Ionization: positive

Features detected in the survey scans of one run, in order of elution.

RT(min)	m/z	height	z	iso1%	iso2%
1.95	613.179	1.2e1	-	-	-
1.96	133.110	3.5e1	-	-	-
1.96	214.120	5.1e0	-	-	-
1.96	700.137	3.0e0	-	-	-
1.98	126.955	3.0e0	-	-	-
1.99	111.981	6.1e0	-	-	-
1.99	104.108	5.1e0	-	-	-
2.00	130.970	3.4e1	-	-	-
2.00	113.968	3.3e1	-	-	-
2.00	193.924	3.2e0	-	-	-
2.01	649.243	1.6e1	-	-	-
2.01	308.097	6.9e0	-	-	-
2.01	264.988	2.0e0	-	-	-
2.02	229.160	1.9e1	-	-	-
2.02	151.950	3.0e0	-	-	-
2.02	110.017	3.0e0	-	-	-
2.03	116.074	2.2e1	-	-	-
2.03	335.949	2.0e0	-	-	-
2.04	193.129	1.1e1	-	-	-
2.04	194.136	3.0e0	-	-	-
2.04	112.018	2.0e0	-	-	-
2.05	288.201	7.1e0	-	-	-
2.07	136.072	1.1e1	-	-	-
2.07	115.964	5.6e0	-	-	-
2.07	375.189	4.8e0	-	-	-
2.07	202.956	4.7e0	-	-	-
2.09	285.901	3.0e0	-	-	-
2.10	182.994	3.0e0	-	-	-
2.11	117.936	7.1e0	-	-	-
2.11	100.512	5.1e0	-	-	-
2.11	169.987	3.0e0	-	-	-
2.12	126.969	6.4e0	-	-	-
2.13	114.973	9.1e0	-	-	-
2.13	120.079	4.1e0	-	-	-
2.13	102.513	3.0e0	-	-	-
2.14	156.030	1.6e1	-	-	-
2.15	268.117	9.4e0	-	-	-
2.16	138.021	2.0e0	-	-	-
2.17	186.958	2.1e1	-	-	-
2.17	307.096	8.1e0	-	-	-
2.17	139.024	7.1e0	-	-	-
2.20	203.085	1.8e1	-	-	-
2.20	111.024	1.5e1	-	-	-
2.21	102.096	7.1e0	-	-	-
2.22	568.138	3.0e1	-	-	-
2.22	110.015	6.1e0	-	-	-
2.22	149.949	4.1e0	-	-	-
2.22	184.975	4.1e0	-	-	-
2.23	150.057	9.1e0	-	-	-
2.23	137.061	3.0e0	-	-	-
2.24	114.969	9.1e0	-	-	-
2.25	100.508	1.0e1	-	-	-
2.26	117.941	1.0e1	-	-	-
2.27	128.952	2.9e1	-	-	-
2.27	139.963	3.0e0	-	-	-
2.27	145.932	1.1e1	-	-	-
2.28	186.960	2.2e1	-	-	-
2.29	130.973	3.7e1	-	-	-
2.29	421.203	3.0e0	-	-	-
2.29	193.951	2.0e0	-	-	-
2.32	141.053	6.1e0	-	-	-
2.33	137.961	4.1e0	-	-	-
2.34	102.093	4.1e0	-	-	-
2.35	114.976	1.1e1	-	-	-
2.35	140.999	5.1e0	-	-	-
2.36	158.004	1.2e1	-	-	-
2.37	215.147	7.1e0	-	-	-
2.37	147.081	4.1e0	-	-	-
2.38	112.961	7.1e0	-	-	-
2.38	217.157	2.6e1	-	-	-
2.38	102.096	1.0e1	-	-	-
2.38	294.185	4.1e0	-	-	-
2.39	131.976	2.0e0	-	-	-
2.42	179.055	1.2e1	-	-	-
2.42	162.028	6.1e0	-	-	-
2.44	184.989	5.1e0	-	-	-
2.45	115.969	8.1e0	-	-	-
2.46	102.091	5.1e0	-	-	-
2.46	100.507	4.1e0	-	-	-
2.46	125.973	3.0e0	-	-	-
2.47	202.962	6.1e0	-	-	-
2.49	158.007	1.8e1	-	-	-
2.49	111.988	1.0e1	-	-	-
2.50	117.931	4.1e0	-	-	-
2.51	112.956	7.1e0	-	-	-
2.52	110.023	5.1e0	-	-	-
2.53	112.020	5.1e0	-	-	-
2.55	307.074	5.1e0	-	-	-
2.55	131.054	3.8e1	-	-	-
2.55	149.065	2.6e1	-	-	-
2.57	452.174	9.1e0	-	-	-
2.57	117.937	8.4e0	-	-	-
2.59	137.064	2.0e1	-	-	-
2.59	158.008	1.6e1	-	-	-
2.59	219.135	8.1e0	-	-	-
2.60	112.020	5.1e0	-	-	-
2.60	746.383	5.1e0	-	-	-
2.60	140.952	3.0e0	-	-	-
2.61	110.018	7.1e0	-	-	-
2.65	163.936	3.0e0	-	-	-
2.66	370.006	3.7e1	-	-	-
2.66	112.015	7.1e0	-	-	-
2.66	100.507	6.1e0	-	-	-
2.66	171.155	4.1e0	-	-	-
2.66	108.964	2.0e0	-	-	-
2.66	203.142	3.7e1	-	-	-
2.67	195.128	1.1e1	-	-	-
2.67	139.043	4.1e0	-	-	-
2.67	137.979	3.0e0	-	-	-
2.68	227.104	1.0e1	-	-	-
2.68	169.977	6.1e0	-	-	-
2.69	111.020	1.8e1	-	-	-
2.69	110.023	4.1e0	-	-	-
2.69	449.207	3.0e0	-	-	-
2.70	128.956	3.5e1	-	-	-
2.71	114.976	1.1e1	-	-	-
2.71	308.098	2.3e1	-	-	-
2.72	404.158	3.5e1	-	-	-
2.72	102.017	5.9e0	-	-	-
2.73	115.966	1.1e1	-	-	-
2.73	132.100	7.1e0	-	-	-
2.74	116.073	5.1e0	-	-	-
2.75	117.967	4.1e0	-	-	-
2.76	202.958	8.1e0	-	-	-
2.76	117.936	7.1e0	-	-	-
2.76	100.507	6.1e0	-	-	-
2.77	111.023	1.7e1	-	-	-
2.77	111.983	1.0e1	-	-	-
2.78	308.096	2.2e1	-	-	-
2.78	158.004	1.4e1	-	-	-
2.78	422.159	9.1e0	-	-	-
2.78	126.965	3.0e0	-	-	-
2.79	331.007	1.9e1	-	-	-
2.79	143.966	1.0e1	-	-	-
2.79	331.211	9.1e0	-	-	-
2.80	110.024	1.3e1	-	-	-
2.81	128.958	3.8e1	-	-	-
2.82	201.138	2.0e0	-	-	-
2.82	186.962	2.8e1	-	-	-
2.82	417.242	6.1e0	-	-	-
2.82	109.024	2.0e0	-	-	-
2.85	115.968	1.1e1	-	-	-
2.86	233.153	3.5e1	-	-	-
2.86	231.976	1.1e1	-	-	-
2.86	602.298	5.1e0	-	-	-
2.87	130.010	7.1e0	-	-	-
2.87	140.998	3.0e0	-	-	-
2.88	114.973	9.1e0	-	-	-
2.88	182.976	7.9e0	-	-	-
2.89	202.953	7.1e0	-	-	-
2.89	473.230	3.0e0	-	-	-
2.91	112.021	8.0e0	-	-	-
2.92	111.022	1.8e1	-	-	-
2.93	102.016	8.1e0	-	-	-
2.93	100.509	7.1e0	-	-	-
2.93	110.022	9.1e0	-	-	-
2.94	319.142	3.0e1	-	-	-
2.96	128.955	3.8e1	-	-	-
2.96	470.159	6.1e0	-	-	-
2.98	158.003	1.8e1	-	-	-
2.99	154.997	9.7e0	-	-	-
3.00	141.965	3.7e1	-	-	-
3.00	112.958	7.3e0	-	-	-
3.00	281.078	3.0e0	-	-	-
3.01	238.933	3.0e0	-	-	-
3.01	111.519	3.0e0	-	-	-
3.01	171.155	2.0e0	-	-	-
3.02	128.954	3.3e1	-	-	-
3.02	146.073	9.1e0	-	-	-
3.03	757.197	1.3e1	-	-	-
3.03	368.244	4.1e0	-	-	-
3.03	130.054	3.0e0	-	-	-
3.04	102.094	7.1e0	-	-	-
3.05	158.009	1.7e1	-	-	-
3.05	143.968	9.3e0	-	-	-
3.06	115.962	1.3e1	-	-	-
3.07	111.987	1.0e1	-	-	-
3.07	185.990	4.1e0	-	-	-
3.09	253.125	2.7e1	-	-	-
3.09	114.086	2.0e0	-	-	-
3.10	117.941	6.1e0	-	-	-
3.10	102.088	6.1e0	-	-	-
3.11	143.041	5.1e0	-	-	-
3.11	127.041	4.1e0	-	-	-
3.12	229.158	2.9e1	-	-	-
3.12	111.022	2.4e1	-	-	-
3.13	208.953	7.7e0	-	-	-
3.14	139.991	5.1e0	-	-	-
3.15	116.076	8.1e0	-	-	-
3.15	142.964	6.2e0	-	-	-
3.15	102.012	5.1e0	-	-	-
3.15	158.005	1.7e1	-	-	-
3.17	171.156	5.1e0	-	-	-
3.17	383.090	4.1e0	-	-	-
3.17	150.060	2.0e0	-	-	-
3.18	145.937	1.2e1	-	-	-
3.18	156.985	4.9e0	-	-	-
3.19	130.067	1.1e1	-	-	-
3.20	523.259	2.0e0	-	-	-
3.20	115.967	1.2e1	-	-	-
3.20	111.527	2.0e0	-	-	-
3.21	159.971	8.1e0	-	-	-
3.22	483.054	3.6e1	-	-	-
3.22	130.972	3.6e1	-	-	-
3.22	395.181	3.0e0	-	-	-
3.25	166.085	6.1e0	-	-	-
3.25	171.995	6.1e0	-	-	-
3.25	102.016	5.1e0	-	-	-
3.26	154.992	4.2e0	-	-	-
3.26	202.974	3.0e0	-	-	-
3.26	167.084	3.0e0	-	-	-
3.28	186.961	3.2e1	-	-	-
3.28	130.011	8.1e0	-	-	-
3.28	149.955	4.6e0	-	-	-
3.31	102.089	7.1e0	-	-	-
3.31	139.993	5.1e0	-	-	-
3.32	114.982	9.1e0	-	-	-
3.32	110.015	7.1e0	-	-	-
3.32	743.214	5.1e0	-	-	-
3.32	129.952	2.0e0	-	-	-
3.34	261.150	2.6e1	-	-	-
3.34	100.509	6.1e0	-	-	-
3.35	265.156	2.2e1	-	-	-
3.36	459.196	1.2e1	-	-	-
3.37	199.185	3.0e0	-	-	-
3.37	129.952	2.0e0	-	-	-
3.38	259.118	1.3e1	-	-	-
3.38	190.053	1.1e1	-	-	-
3.38	184.995	8.1e0	-	-	-
3.39	743.234	1.2e1	-	-	-
3.40	112.955	5.1e0	-	-	-
3.40	418.099	3.0e0	-	-	-
3.41	111.020	1.9e1	-	-	-
3.42	236.933	5.1e0	-	-	-
3.43	147.048	1.2e1	-	-	-
3.44	193.091	6.1e0	-	-	-
3.46	102.097	4.1e0	-	-	-
3.47	142.961	3.0e0	-	-	-
3.48	779.350	2.0e0	-	-	-
3.49	115.970	9.1e0	-	-	-
3.50	114.974	1.1e1	-	-	-
3.51	100.510	9.1e0	-	-	-
3.51	137.961	3.0e0	-	-	-
3.53	102.102	2.0e0	-	-	-
3.53	110.019	9.1e0	-	-	-
3.56	112.021	1.0e1	-	-	-
3.57	117.961	5.1e0	-	-	-
3.57	102.088	3.0e0	-	-	-
3.58	457.125	1.7e1	-	-	-
3.58	147.043	8.1e0	-	-	-
3.59	636.047	9.2e0	-	-	-
3.59	603.141	3.8e1	-	-	-
3.59	583.973	2.1e1	-	-	-
3.59	295.132	1.6e1	-	-	-
3.60	1214.225	3.6e1	1	108	-
3.60	318.040	1.6e1	-	-	-
3.61	338.552	1.5e1	-	-	-
3.61	584.502	1.1e1	-	-	-
3.62	116.977	2.0e0	-	-	-
3.64	401.166	9.8e0	-	-	-
3.64	100.013	3.0e0	-	-	-
3.64	110.518	3.0e0	-	-	-
3.64	178.067	1.2e1	-	-	-
3.65	115.966	1.0e1	-	-	-
3.66	450.116	1.5e1	-	-	-
3.67	467.122	3.0e1	-	-	-
3.67	171.991	4.1e0	-	-	-
3.67	137.067	2.0e0	-	-	-
3.68	139.026	4.1e0	-	-	-
3.69	147.049	2.2e1	-	-	-
3.69	114.973	1.7e1	-	-	-
3.70	616.265	8.1e0	-	-	-
3.70	156.971	7.1e0	-	-	-
3.70	143.972	4.1e0	-	-	-
3.70	112.015	1.1e1	-	-	-
3.70	102.096	7.1e0	-	-	-
3.72	221.060	3.0e0	-	-	-
3.72	547.148	3.0e0	-	-	-
3.72	143.046	3.0e0	-	-	-
3.74	100.511	9.8e0	-	-	-
3.74	102.017	9.4e0	-	-	-
3.75	158.001	1.7e1	-	-	-
3.77	114.969	1.1e1	-	-	-
3.77	149.030	3.0e0	-	-	-
3.79	743.211	2.6e1	-	-	-
3.79	102.011	8.0e0	-	-	-
3.79	102.091	5.1e0	-	-	-
3.80	1215.216	3.6e1	-	-	-
3.80	585.531	9.7e0	-	-	-
3.80	154.970	6.1e0	-	-	-
3.81	608.117	3.4e1	2	59	-
3.81	130.009	8.1e0	-	-	-
3.82	597.153	2.4e1	-	-	-
3.83	141.964	3.4e1	-	-	-
3.83	111.023	2.6e1	-	-	-
3.84	128.953	2.6e1	-	-	-
3.84	102.095	7.1e0	-	-	-
3.85	338.554	2.6e1	-	-	-
3.85	582.724	1.7e1	-	-	-
3.85	158.006	1.1e1	-	-	-
3.86	603.128	3.5e1	-	-	-
3.86	112.023	8.3e0	-	-	-
3.88	618.077	3.0e1	-	-	-
3.89	725.080	6.1e0	-	-	-
3.90	724.091	1.6e1	-	-	-
3.90	215.082	1.2e1	-	-	-
3.90	171.997	7.1e0	-	-	-
3.90	596.132	3.0e0	-	-	-
3.91	110.022	9.1e0	-	-	-
3.92	627.173	2.3e1	-	-	-
3.93	667.111	3.1e1	-	-	-
3.93	662.084	1.4e1	-	-	-
3.93	102.090	3.0e0	-	-	-
3.94	111.523	4.1e0	-	-	-
3.95	102.013	1.0e1	-	-	-
3.96	112.960	8.1e0	-	-	-
3.97	757.223	3.5e1	-	-	-
3.97	111.021	2.6e1	-	-	-
3.97	758.236	1.9e1	-	-	-
3.97	158.003	1.9e1	-	-	-
3.97	640.273	1.1e1	-	-	-
3.98	182.982	9.1e0	-	-	-
4.00	432.013	2.5e1	-	-	-
4.00	582.157	2.2e1	-	-	-
4.01	114.973	1.2e1	-	-	-
4.03	111.986	1.0e1	-	-	-
4.03	653.323	3.2e1	-	-	-
4.03	158.012	1.3e1	-	-	-
4.04	128.955	3.7e1	-	-	-
4.05	592.127	2.0e1	-	-	-
4.05	112.018	1.3e1	-	-	-
4.06	665.067	1.3e1	-	-	-
4.06	114.969	8.1e0	-	-	-
4.07	433.125	2.4e1	-	-	-
4.08	956.141	3.2e1	-	-	-
4.08	110.013	8.1e0	-	-	-
4.08	613.149	9.4e0	-	-	-
4.10	612.172	3.0e1	-	-	-
4.10	182.976	1.0e1	-	-	-
4.11	431.102	2.7e1	-	-	-
4.13	236.951	4.2e0	-	-	-
4.14	128.953	3.0e1	-	-	-
4.14	111.980	1.1e1	-	-	-
4.14	900.660	1.6e1	-	-	-
4.14	461.257	8.1e0	-	-	-
4.15	330.560	2.8e1	-	-	-
4.15	331.553	1.3e1	-	-	-
4.15	145.927	6.1e0	-	-	-
4.16	1130.318	3.2e1	-	-	-
4.17	618.556	1.3e1	-	-	-
4.19	181.056	3.5e1	-	-	-
4.19	159.105	2.1e1	-	-	-
4.19	115.968	8.8e0	-	-	-
4.20	141.959	2.5e1	-	-	-
4.21	100.511	8.1e0	-	-	-
4.22	110.021	1.5e1	-	-	-
4.22	179.061	7.1e0	-	-	-
4.23	757.252	2.6e1	-	-	-
4.23	159.967	1.0e1	-	-	-
4.25	186.960	2.8e1	-	-	-
4.25	112.955	5.1e0	-	-	-
4.27	317.053	5.1e0	-	-	-
4.28	325.045	1.5e1	-	-	-
4.29	633.142	1.8e1	-	-	-
4.29	602.172	6.3e0	-	-	-
4.30	918.368	5.1e0	-	-	-
4.31	154.993	1.0e1	-	-	-
4.34	482.237	2.7e1	-	-	-
4.34	145.934	1.2e1	-	-	-
4.36	741.212	3.0e1	-	-	-
4.36	169.984	1.1e1	-	-	-
4.36	117.936	6.1e0	-	-	-
4.38	779.186	1.8e1	-	-	-
4.41	1435.298	2.0e1	-	-	-
4.41	320.085	1.7e1	-	-	-
4.41	341.058	8.1e0	-	-	-
4.42	1303.288	3.5e1	-	-	-
4.42	840.144	3.1e1	-	-	-
4.42	340.054	1.7e1	-	-	-
4.43	340.065	2.3e1	-	-	-
4.43	593.178	1.6e1	-	-	-
4.43	793.275	6.1e0	-	-	-
4.45	130.011	8.3e0	-	-	-
4.45	804.758	5.1e0	-	-	-
4.46	202.095	1.2e1	-	-	-
4.46	100.508	8.1e0	-	-	-
4.46	579.183	3.6e1	-	-	-
4.47	102.018	4.1e0	-	-	-
4.48	145.934	1.2e1	-	-	-
4.51	141.961	3.4e1	-	-	-
4.52	577.171	2.3e1	-	-	-
4.52	737.098	2.3e1	-	-	-
4.52	117.968	5.1e0	-	-	-
4.53	112.958	1.3e1	-	-	-
4.53	507.127	6.1e0	-	-	-
4.54	111.020	3.1e1	-	-	-
4.54	332.224	2.9e1	-	-	-
4.55	111.024	3.4e1	-	-	-
4.55	171.993	9.1e0	-	-	-
4.56	112.018	1.7e1	-	-	-
